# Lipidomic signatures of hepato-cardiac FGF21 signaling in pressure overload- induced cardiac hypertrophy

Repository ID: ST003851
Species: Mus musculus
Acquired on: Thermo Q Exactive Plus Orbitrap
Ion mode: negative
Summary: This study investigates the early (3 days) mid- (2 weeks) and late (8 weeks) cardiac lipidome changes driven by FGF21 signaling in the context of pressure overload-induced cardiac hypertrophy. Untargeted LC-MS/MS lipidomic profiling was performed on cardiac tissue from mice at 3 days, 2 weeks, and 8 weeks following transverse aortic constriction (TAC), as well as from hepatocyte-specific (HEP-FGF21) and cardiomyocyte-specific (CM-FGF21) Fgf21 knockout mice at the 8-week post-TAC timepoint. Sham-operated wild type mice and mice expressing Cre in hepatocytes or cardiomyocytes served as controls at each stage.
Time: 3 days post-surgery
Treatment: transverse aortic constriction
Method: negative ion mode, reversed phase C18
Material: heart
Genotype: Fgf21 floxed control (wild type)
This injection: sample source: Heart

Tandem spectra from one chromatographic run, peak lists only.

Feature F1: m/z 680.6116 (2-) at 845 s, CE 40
105.9635 11
115.9192 12
135.0908 12
257.5690 10
379.3815 13
461.7738 11
472.4703 17
634.6075 100
829.2671 12
922.8279 14

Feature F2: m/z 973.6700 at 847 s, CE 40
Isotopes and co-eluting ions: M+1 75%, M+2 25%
99.9241 3
115.9193 100
116.9270 4
158.9744 31
694.9495 1
891.7301 1

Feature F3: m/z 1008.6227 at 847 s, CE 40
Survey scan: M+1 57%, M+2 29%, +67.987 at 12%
78.9575 61
89.9242 19
90.9223 52
90.9320 100
91.9299 93
107.9248 31
149.9356 72
192.9288 29
193.9258 60
902.5986 34

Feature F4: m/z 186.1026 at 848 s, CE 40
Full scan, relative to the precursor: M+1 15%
92.9942 5
99.9241 4
115.9192 10
116.9944 5
142.8968 8
145.0755 7
158.8923 5
166.9907 4
170.0719 21
186.1027 100

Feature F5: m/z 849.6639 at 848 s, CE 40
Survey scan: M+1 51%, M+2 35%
78.9574 100
91.9146 3
168.0424 29
199.2371 3
215.7610 3
227.2269 4
255.2074 4
522.2155 3
789.6796 4
799.6720 62

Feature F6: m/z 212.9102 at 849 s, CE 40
68.9943 5
112.9843 4
116.9945 2
118.9229 100
144.9894 3
152.9951 2
164.9959 2
173.0013 3
192.9900 9
212.9104 26

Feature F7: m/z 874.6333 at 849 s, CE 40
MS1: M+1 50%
78.9575 45
267.9390 11
283.2435 20
327.2342 91
367.3594 100
564.4054 13
655.0701 10
712.2169 12
788.8894 12
874.6377 50

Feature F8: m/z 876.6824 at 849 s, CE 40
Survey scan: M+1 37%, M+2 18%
61.9868 100
78.9575 9
209.1936 3
262.9398 3
390.6921 3
721.9150 3
799.6731 9
859.3182 3

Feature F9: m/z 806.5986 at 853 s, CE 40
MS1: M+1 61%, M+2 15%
99.9243 3
113.9249 1
115.9193 100
116.9269 3
158.9744 24

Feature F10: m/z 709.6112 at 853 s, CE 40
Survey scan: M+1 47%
61.9868 100

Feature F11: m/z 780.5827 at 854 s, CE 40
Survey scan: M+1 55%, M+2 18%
99.9240 2
115.9193 100
116.9270 3
158.9744 25

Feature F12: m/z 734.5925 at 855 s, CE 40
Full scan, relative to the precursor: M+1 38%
68.9942 100
112.9843 89
119.9369 3
583.7902 3

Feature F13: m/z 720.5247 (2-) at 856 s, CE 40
99.9242 14
115.9193 100
116.9271 5
152.9942 1
278.3145 1
464.2831 19
672.5067 11
702.5171 8
720.5273 35
961.8389 2

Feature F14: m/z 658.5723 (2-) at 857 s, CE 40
254.1542 82
268.8006 85
668.3838 100
1278.6456 92

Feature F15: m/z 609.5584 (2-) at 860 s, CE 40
115.9188 58
175.2147 50
186.1585 53
198.8217 45
426.0744 50
563.5501 100
668.7307 51
854.1533 49
1151.9573 62
1154.7545 50

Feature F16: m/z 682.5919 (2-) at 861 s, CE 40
98.3974 64
102.9759 70
255.2343 71
271.9434 70
299.4576 71
337.6154 74
513.5919 93
1295.9755 100

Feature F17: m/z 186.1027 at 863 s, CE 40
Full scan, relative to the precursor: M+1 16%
61.9869 5
99.9240 9
115.9193 51
116.9271 3
116.9941 5
142.8971 7
145.0760 6
158.8921 5
170.0713 21
186.1029 100

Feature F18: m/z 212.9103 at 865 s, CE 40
68.9942 5
99.9243 2
112.9841 5
116.9942 2
118.9228 100
164.9961 2
173.0020 2
192.9901 6
197.9913 1
212.9102 26

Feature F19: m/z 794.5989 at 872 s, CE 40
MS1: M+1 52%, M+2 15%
99.9244 3
113.9247 1
115.9193 100
116.9272 3
158.9744 25

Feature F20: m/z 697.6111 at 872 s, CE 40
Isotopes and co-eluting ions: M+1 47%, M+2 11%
61.9868 100
69.9076 1

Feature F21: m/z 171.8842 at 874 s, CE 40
54.0685 1
61.9868 70
72.8785 1
72.9688 1
99.9245 1
115.9188 2
125.8911 100
139.8842 1
141.1404 2
171.8843 6

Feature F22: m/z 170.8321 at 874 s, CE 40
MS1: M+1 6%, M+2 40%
61.9868 11
92.9942 9
102.9986 2
104.9944 11
120.9896 4
127.0751 3
130.9938 2
142.9913 6
151.0000 3
170.8323 100

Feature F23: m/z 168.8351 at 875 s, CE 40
68.9433 6
92.9943 5
104.9945 3
115.9195 3
120.9894 3
125.0598 4
125.0958 5
128.9946 6
148.9846 4
168.8353 100

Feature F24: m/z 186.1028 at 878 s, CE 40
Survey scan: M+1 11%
61.9868 6
99.9243 10
100.9443 6
115.9194 53
116.9942 5
127.8882 5
142.8973 6
158.8924 4
170.0718 19
186.1029 100

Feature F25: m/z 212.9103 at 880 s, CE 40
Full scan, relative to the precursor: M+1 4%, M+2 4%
68.9942 4
112.9843 4
116.9944 3
118.9229 100
144.9898 2
164.9955 3
173.0020 3
192.9896 8
193.0068 2
212.9105 29

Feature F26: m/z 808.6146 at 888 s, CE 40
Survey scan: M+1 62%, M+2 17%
99.9240 3
115.9193 100
116.9273 3
158.9744 25

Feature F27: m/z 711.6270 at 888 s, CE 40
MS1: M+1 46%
61.9868 100

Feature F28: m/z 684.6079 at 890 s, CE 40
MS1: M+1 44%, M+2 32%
63.0751 72
81.9418 92
181.0685 86
332.1674 99
526.1472 96
550.3229 96
675.8095 100

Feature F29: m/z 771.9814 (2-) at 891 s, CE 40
152.9947 31
279.2326 100
280.2365 19
283.2426 12
327.2335 39
328.2361 8
415.2265 31
416.2297 5
463.2254 9
1215.7255 7

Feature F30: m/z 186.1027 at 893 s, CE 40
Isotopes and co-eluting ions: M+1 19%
56.0797 3
70.0605 4
92.9943 5
99.9243 5
116.9944 4
142.8967 6
145.0757 5
166.9909 4
170.0717 23
186.1028 100

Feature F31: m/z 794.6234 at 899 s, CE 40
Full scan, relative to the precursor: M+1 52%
191.0709 17
201.0570 13
204.0422 18
218.0592 14
219.0662 74
233.0823 13
287.1302 12
494.8217 10
779.5957 63
794.6244 100

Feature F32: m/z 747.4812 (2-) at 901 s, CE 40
152.9947 19
279.2327 100
280.2363 18
283.2422 4
327.2335 12
328.2355 2
415.2266 19
416.2303 4
423.3286 2
1216.7306 2

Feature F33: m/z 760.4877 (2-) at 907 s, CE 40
152.9946 29
279.2328 100
280.2375 8
283.2435 5
305.2479 46
306.2539 5
327.2332 16
415.2276 23
441.2442 7
1193.7218 6

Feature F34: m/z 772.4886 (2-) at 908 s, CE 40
152.9943 40
279.2329 100
280.2352 13
281.2484 71
282.2514 17
283.2437 20
327.2332 47
328.2369 10
415.2282 30
463.2256 13

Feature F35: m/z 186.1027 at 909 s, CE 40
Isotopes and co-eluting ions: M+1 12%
70.0620 4
92.9945 5
99.9240 3
116.9943 5
125.0962 3
145.0763 4
158.8933 4
166.9919 5
170.0717 16
186.1028 100

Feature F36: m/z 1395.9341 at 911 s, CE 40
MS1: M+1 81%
152.9947 48
227.2015 28
279.2325 85
363.1969 5
415.2264 22
433.2367 5
643.4358 33
695.4670 36
831.4633 4
1395.9352 100

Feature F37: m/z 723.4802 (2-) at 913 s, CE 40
152.9947 13
279.2327 100
280.2358 8
415.2267 17
416.2289 2
461.2458 1
592.3629 2
751.4993 1
1167.7252 4
1168.7222 2

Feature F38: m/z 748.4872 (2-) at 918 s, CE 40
152.9948 29
279.2326 100
280.2362 20
281.2484 49
282.2523 12
283.2433 5
327.2327 13
415.2263 24
416.2303 5
417.2408 5

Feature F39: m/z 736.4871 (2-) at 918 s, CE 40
136.4079 3
152.9946 19
279.2328 100
280.2355 9
281.2451 3
305.2481 25
415.2265 20
605.3775 3
1193.7653 4
1219.9197 3

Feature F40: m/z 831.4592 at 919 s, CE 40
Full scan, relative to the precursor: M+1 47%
78.9576 100
152.9947 30
279.2327 68
304.9644 15
395.0126 15
404.8028 17
664.5368 15
695.4666 17
771.6620 15
831.4633 52

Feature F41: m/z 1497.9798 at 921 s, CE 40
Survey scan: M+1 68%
152.9947 47
279.2326 83
281.2484 25
415.2265 30
433.2364 9
695.4673 7
697.4832 38
743.4681 35
745.4835 6
1497.9824 100

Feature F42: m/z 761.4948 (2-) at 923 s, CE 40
152.9953 26
279.2327 100
280.2362 9
305.2493 9
307.2643 55
327.2328 20
415.2257 25
443.2607 7
463.2272 7
541.2365 6

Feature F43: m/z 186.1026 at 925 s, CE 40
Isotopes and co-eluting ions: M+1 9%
56.0348 3
92.9941 4
142.8968 5
145.0760 7
158.8922 5
166.9923 4
170.0709 17
181.9360 3
184.0442 3
186.1028 100

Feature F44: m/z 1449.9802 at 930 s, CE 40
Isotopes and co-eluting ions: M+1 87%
152.9947 42
279.2324 94
281.2484 20
415.2266 26
433.2362 7
695.4675 34
697.4830 35
831.4600 4
833.4753 4
1449.9819 100

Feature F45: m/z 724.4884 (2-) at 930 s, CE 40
152.9948 19
279.2325 100
280.2364 21
281.2484 40
282.2521 9
415.2264 18
416.2303 4
417.2414 3
1169.7474 3
1170.7407 3

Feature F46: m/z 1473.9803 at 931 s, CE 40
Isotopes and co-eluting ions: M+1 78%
152.9947 38
279.2326 64
281.2484 14
305.2471 5
415.2267 19
695.4661 12
697.4822 15
719.4686 15
721.4811 13
1473.9781 100

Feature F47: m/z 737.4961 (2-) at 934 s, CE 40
152.9948 17
279.2323 100
280.2360 21
281.2467 6
305.2497 3
307.2640 34
308.2682 8
415.2260 19
416.2297 5
1196.7681 3

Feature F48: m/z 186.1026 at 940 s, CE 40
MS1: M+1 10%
74.9034 3
86.8805 3
116.9944 6
125.0957 5
137.1394 3
145.0764 6
170.0712 17
186.1028 100

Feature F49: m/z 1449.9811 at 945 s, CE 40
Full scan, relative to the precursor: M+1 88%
152.9947 38
279.2326 80
281.2485 18
415.2266 21
417.2421 4
433.2351 5
695.4677 32
697.4827 33
831.4624 4
1449.9807 100

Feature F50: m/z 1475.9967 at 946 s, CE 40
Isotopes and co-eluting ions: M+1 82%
152.9947 33
279.2325 53
281.2480 16
307.2641 5
415.2264 14
695.4672 11
697.4838 12
721.4818 12
723.4993 11
1475.9944 100

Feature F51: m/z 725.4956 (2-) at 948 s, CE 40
152.9948 18
279.2327 81
280.2366 10
281.2483 100
282.2516 9
415.2276 17
417.2412 8
593.3759 4
725.4940 4
1169.7395 7

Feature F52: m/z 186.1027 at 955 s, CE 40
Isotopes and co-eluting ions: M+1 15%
70.0613 3
115.9194 9
116.9946 4
125.0957 4
138.8285 3
142.8968 4
145.0754 5
158.8919 6
170.0716 17
186.1029 100

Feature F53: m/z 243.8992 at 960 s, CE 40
61.9868 100
99.9241 2
115.9193 71
119.9224 2
151.9124 2
158.9742 12
159.8926 3
197.9058 18
217.9011 4
243.8999 23

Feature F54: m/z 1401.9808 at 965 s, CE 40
96.9681 5
152.9947 43
255.2332 82
279.2328 15
281.2489 18
391.2272 18
409.2386 5
671.4672 29
673.4831 28
1401.9822 100

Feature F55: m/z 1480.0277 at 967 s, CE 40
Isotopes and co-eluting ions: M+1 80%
152.9947 44
279.2325 56
281.2482 33
307.2635 9
309.2794 14
415.2265 14
697.4823 24
723.4982 7
725.5145 23
1480.0280 100

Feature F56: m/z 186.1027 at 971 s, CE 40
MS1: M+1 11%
61.9867 9
99.9241 9
100.9445 5
115.9193 71
127.8882 6
145.0754 6
158.8921 5
170.0719 16
184.0422 4
186.1029 100

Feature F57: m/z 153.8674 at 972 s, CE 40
61.9867 1
118.8980 2
153.8676 100

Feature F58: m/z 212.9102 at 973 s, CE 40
68.9942 5
112.9841 4
116.9942 3
118.9229 100
152.9948 2
164.9957 2
173.0012 3
180.8576 2
192.9905 7
212.9102 23

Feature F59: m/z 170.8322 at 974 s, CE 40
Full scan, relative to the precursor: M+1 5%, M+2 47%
61.9868 24
92.9941 12
102.9977 2
104.9944 14
120.9895 3
124.8934 2
127.0750 3
142.9913 7
144.0191 2
170.8323 100

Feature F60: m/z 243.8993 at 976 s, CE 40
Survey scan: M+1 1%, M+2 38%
61.9868 100
115.9193 24
116.9272 1
119.9224 2
151.9125 2
158.9744 4
197.9058 20
217.9007 2
243.8998 21

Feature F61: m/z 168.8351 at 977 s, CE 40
92.9943 3
115.9192 4
120.9893 4
125.0597 2
125.0960 3
128.9945 3
134.8650 2
148.9840 2
149.0009 2
168.8352 100

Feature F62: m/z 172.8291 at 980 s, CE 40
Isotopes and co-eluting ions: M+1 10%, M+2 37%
61.9868 24
83.0486 4
87.0073 4
104.9943 5
111.0801 13
129.0545 4
129.0907 5
132.9893 6
152.9957 5
172.8298 100

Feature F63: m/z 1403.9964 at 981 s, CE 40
96.9678 6
152.9947 40
255.2331 92
281.2483 34
391.2274 17
409.2382 6
417.2395 6
673.4830 59
809.4700 5
1403.9962 100

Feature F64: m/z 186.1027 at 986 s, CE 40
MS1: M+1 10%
61.9868 12
99.9243 5
100.9444 10
115.9193 100
116.9194 4
125.0955 3
127.8876 4
158.8924 3
170.0715 10
186.1028 52

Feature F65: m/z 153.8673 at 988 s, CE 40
61.9867 7
62.8983 1
101.0039 1
153.8675 100

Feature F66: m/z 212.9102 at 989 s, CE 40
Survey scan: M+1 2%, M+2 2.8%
68.9941 4
99.9244 2
112.9842 4
118.9229 100
144.9892 1
164.9960 1
192.9904 3
212.9104 26

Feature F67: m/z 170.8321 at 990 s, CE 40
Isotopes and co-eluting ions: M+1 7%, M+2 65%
61.9868 32
68.9942 2
92.9941 7
104.9942 10
120.9894 4
124.8932 4
125.8908 2
130.9933 2
142.9917 6
170.8324 100

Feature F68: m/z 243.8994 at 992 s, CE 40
61.9868 100
115.9193 17
119.9225 1
151.9123 3
158.9744 3
197.9058 20
217.9007 1
243.8998 23

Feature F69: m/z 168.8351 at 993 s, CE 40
70.9920 2
92.9943 3
100.9445 3
115.9193 7
120.9890 4
125.0961 4
128.9944 6
134.8641 2
149.0010 3
168.8352 100

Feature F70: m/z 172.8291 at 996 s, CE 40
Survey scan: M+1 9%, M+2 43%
61.9868 18
104.9941 4
111.0438 4
111.0801 13
127.8722 5
128.8797 4
129.0544 3
129.0907 3
152.9957 3
172.8297 100

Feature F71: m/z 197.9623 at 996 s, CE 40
61.9868 100
68.9942 12
97.9300 3
99.9242 4
103.9751 25
106.9170 2
112.9842 14
156.8944 1
160.8410 2
162.8381 7

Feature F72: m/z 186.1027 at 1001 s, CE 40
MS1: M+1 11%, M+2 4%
57.9741 5
61.9867 14
99.9243 5
100.9447 10
111.8933 3
115.9193 100
116.9191 4
127.8880 5
170.0714 5
186.1026 27

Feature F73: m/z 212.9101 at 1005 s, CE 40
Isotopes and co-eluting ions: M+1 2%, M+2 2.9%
68.9942 4
99.9242 1
112.9843 4
118.9228 100
144.9898 1
164.9957 1
173.0015 1
192.9893 2
212.9104 24

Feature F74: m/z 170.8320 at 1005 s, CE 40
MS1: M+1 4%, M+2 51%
59.0124 1
61.9868 25
92.9943 7
104.9947 9
120.9892 3
124.8928 3
125.8908 3
127.0745 2
142.9912 8
170.8323 100

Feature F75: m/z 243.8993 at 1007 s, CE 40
61.9868 100
115.9193 14
119.9224 2
151.9124 2
158.9743 2
197.9057 21
243.8997 22

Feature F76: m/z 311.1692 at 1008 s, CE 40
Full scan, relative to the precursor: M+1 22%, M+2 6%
79.9556 2
170.0038 2
183.0113 45
197.0273 3
202.9922 2
216.0103 3
222.9989 2
250.9948 2
270.9999 1
311.1685 100

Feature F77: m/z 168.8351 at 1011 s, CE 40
99.0436 2
115.9194 6
120.9895 4
125.0956 7
128.9945 8
148.9844 4
149.0016 3
159.8997 2
168.8352 100

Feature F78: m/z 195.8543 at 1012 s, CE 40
57.9741 1
61.9868 100
99.9243 3
149.8569 5
160.8411 30
195.8540 6

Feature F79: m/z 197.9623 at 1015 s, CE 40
61.9868 100
68.9942 10
97.9298 3
99.9244 3
101.9796 1
103.9751 19
106.9170 3
112.9842 12
160.8409 3
162.8381 9

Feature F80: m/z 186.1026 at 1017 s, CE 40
57.9742 5
61.9868 13
99.9245 4
100.9446 6
111.8932 4
115.9193 100
116.9192 5
116.9272 4
127.8880 8
186.1026 19

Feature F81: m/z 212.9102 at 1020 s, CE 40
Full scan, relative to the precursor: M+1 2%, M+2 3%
68.9942 4
99.9243 1
112.9841 4
118.9228 100
192.9899 2
212.9104 23

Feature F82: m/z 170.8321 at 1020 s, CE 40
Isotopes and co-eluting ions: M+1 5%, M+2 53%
61.9868 29
82.9919 2
92.9941 8
102.9982 2
104.9941 12
120.9889 3
124.8933 3
125.8906 3
142.9913 10
170.8323 100

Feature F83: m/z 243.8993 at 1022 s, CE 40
61.9868 100
115.9194 11
119.9223 2
151.9126 2
158.9746 2
197.9058 22
243.8998 23

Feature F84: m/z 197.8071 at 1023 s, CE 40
61.9868 100
68.9941 2
69.9475 1
99.9246 1
103.9752 2
112.9845 2
119.9223 2
160.8411 13
162.8382 37
197.8073 19

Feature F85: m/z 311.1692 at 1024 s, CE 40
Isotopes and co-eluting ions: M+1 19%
79.9557 2
116.9936 1
183.0113 51
197.0264 4
214.9927 1
216.0096 4
222.9987 2
250.9956 3
271.0011 2
311.1688 100

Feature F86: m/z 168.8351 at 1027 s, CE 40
92.9943 8
115.9191 4
120.9893 6
125.0593 4
125.0956 10
128.9945 7
134.8642 3
148.9839 3
149.0014 4
168.8352 100

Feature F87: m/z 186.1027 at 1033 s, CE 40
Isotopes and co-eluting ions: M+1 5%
57.9740 3
61.9868 12
99.9243 3
100.9447 11
111.8929 3
115.9193 100
116.9193 3
127.8880 3
170.0716 4
186.1026 26

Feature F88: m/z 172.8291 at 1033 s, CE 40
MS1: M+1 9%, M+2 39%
57.0330 4
61.9868 31
83.0488 4
111.0801 10
126.8894 4
127.8720 5
128.8799 5
129.0908 3
132.9895 4
172.8298 100

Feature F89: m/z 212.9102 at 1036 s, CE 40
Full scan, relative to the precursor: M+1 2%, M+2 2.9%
68.9942 4
99.9245 1
112.9842 5
118.9228 100
144.9892 1
192.9894 2
212.9105 24

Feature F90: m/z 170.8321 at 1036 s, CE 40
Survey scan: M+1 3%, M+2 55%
61.9868 28
69.0183 1
69.0215 2
92.9943 5
104.9943 8
124.8933 4
125.8909 4
130.9936 1
142.9912 5
170.8323 100

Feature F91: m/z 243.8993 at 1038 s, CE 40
61.9868 100
115.9193 11
119.9222 1
151.9124 3
158.9745 2
197.9058 22
243.8998 26

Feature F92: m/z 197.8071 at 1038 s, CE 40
61.9868 100
69.9109 1
99.9241 2
103.9751 3
112.9841 2
119.9223 1
151.9128 1
160.8411 24
162.8381 64
197.8073 32

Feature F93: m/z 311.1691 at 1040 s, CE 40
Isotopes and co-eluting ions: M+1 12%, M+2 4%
79.9555 2
163.8388 1
183.0112 46
197.0273 4
202.9926 2
216.0104 2
222.9991 2
250.9951 2
271.0020 2
311.1691 100

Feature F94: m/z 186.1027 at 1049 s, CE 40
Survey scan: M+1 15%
57.9740 6
61.9868 15
99.9243 7
100.9445 8
115.9193 100
127.8879 6
145.0761 7
170.0715 12
184.0426 8
186.1030 85

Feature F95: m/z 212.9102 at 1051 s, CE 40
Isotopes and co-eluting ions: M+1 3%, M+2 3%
68.9942 4
99.9240 2
112.9844 4
116.9943 1
118.9229 100
164.9964 1
173.0012 1
192.9901 4
212.9105 24

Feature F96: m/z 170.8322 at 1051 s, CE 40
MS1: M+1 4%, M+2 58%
61.9868 24
92.9942 7
104.9944 7
120.9895 5
124.8935 3
127.0752 3
130.9942 3
142.9914 8
151.0001 2
170.8324 100

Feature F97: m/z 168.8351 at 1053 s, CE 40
92.9943 3
99.9132 3
115.9190 3
120.9893 5
125.0596 2
125.0960 6
128.9942 5
134.8638 4
148.9850 3
168.8353 100

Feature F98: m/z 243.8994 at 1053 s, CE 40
61.9868 100
115.9194 10
119.9223 2
151.9126 3
158.9740 2
197.9058 18
243.8998 22

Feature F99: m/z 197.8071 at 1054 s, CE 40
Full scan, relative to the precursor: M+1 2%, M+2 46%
61.9868 100
103.9750 4
112.9841 2
119.9221 2
151.9123 1
160.8411 37
162.8382 100
197.8074 52

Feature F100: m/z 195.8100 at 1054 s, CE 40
61.9868 48
69.9117 1
99.9248 1
149.8574 2
158.8458 2
160.8411 100
181.0004 1
195.8104 42
